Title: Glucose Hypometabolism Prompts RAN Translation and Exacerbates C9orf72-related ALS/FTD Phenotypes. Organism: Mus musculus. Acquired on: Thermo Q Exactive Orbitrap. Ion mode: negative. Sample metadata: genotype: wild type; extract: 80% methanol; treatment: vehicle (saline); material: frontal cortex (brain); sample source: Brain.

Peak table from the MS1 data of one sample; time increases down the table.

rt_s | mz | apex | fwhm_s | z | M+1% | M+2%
241 | 248.079 | 2.6e4 | 22 | - | - | -
243 | 188.986 | 3.1e5 | 12 | 1 | 6 | 6
243 | 129.030 | 9.2e4 | 15 | - | - | -
244 | 112.999 | 2.1e5 | 106 | - | - | -
245 | 202.108 | 4.5e4 | 29 | - | - | -
245 | 119.039 | 3.4e4 | 76 | - | - | -
245 | 236.092 | 3.3e4 | 27 | - | - | -
247 | 159.066 | 8.4e4 | 23 | - | - | -
247 | 173.986 | 2.4e4 | 14 | - | - | -
248 | 112.991 | 2.6e4 | 14 | - | - | -
251 | 87.020 | 1.5e5 | 15 | - | - | -
252 | 206.082 | 3.0e4 | 31 | - | - | -
255 | 237.061 | 3.1e4 | 15 | - | - | -
260 | 159.030 | 6.0e4 | 24 | - | - | -
260 | 232.979 | 3.3e4 | 7 | - | - | -
263 | 112.987 | 4.8e4 | 15 | - | - | -
263 | 165.055 | 4.5e4 | 23 | - | - | -
264 | 168.999 | 3.0e4 | 19 | - | - | -
266 | 119.030 | 2.9e4 | 24 | - | - | -
267 | 101.061 | 1.1e5 | 30 | - | - | -
269 | 222.026 | 1.0e5 | 20 | - | - | -
269 | 116.934 | 6.2e4 | 276 | - | - | -
273 | 113.035 | 5.7e4 | 167 | - | - | -
273 | 172.098 | 4.4e4 | 27 | - | - | -
273 | 261.134 | 2.1e4 | 22 | - | - | -
274 | 166.051 | 2.1e5 | 16 | 1 | 10 | -
275 | 227.067 | 2.3e5 | 15 | 1 | 9 | -
277 | 287.088 | 1.4e5 | 16 | 1 | 15 | -
277 | 290.063 | 4.6e4 | 13 | - | - | -
277 | 161.064 | 2.4e4 | 13 | - | - | -
277 | 195.855 | 2.3e4 | 90 | - | - | -
277 | 127.897 | 2.1e4 | 57 | - | - | -
278 | 263.044 | 6.2e4 | 16 | - | - | -
278 | 265.041 | 2.1e4 | 17 | - | - | -
279 | 122.072 | 3.3e4 | 90 | - | - | -
281 | 114.936 | 9.8e4 | 127 | - | - | -
282 | 110.988 | 2.2e4 | 17 | - | - | -
283 | 193.023 | 7.9e4 | 13 | - | - | -
283 | 112.017 | 5.7e4 | 13 | - | - | -
283 | 151.012 | 5.4e4 | 12 | - | - | -
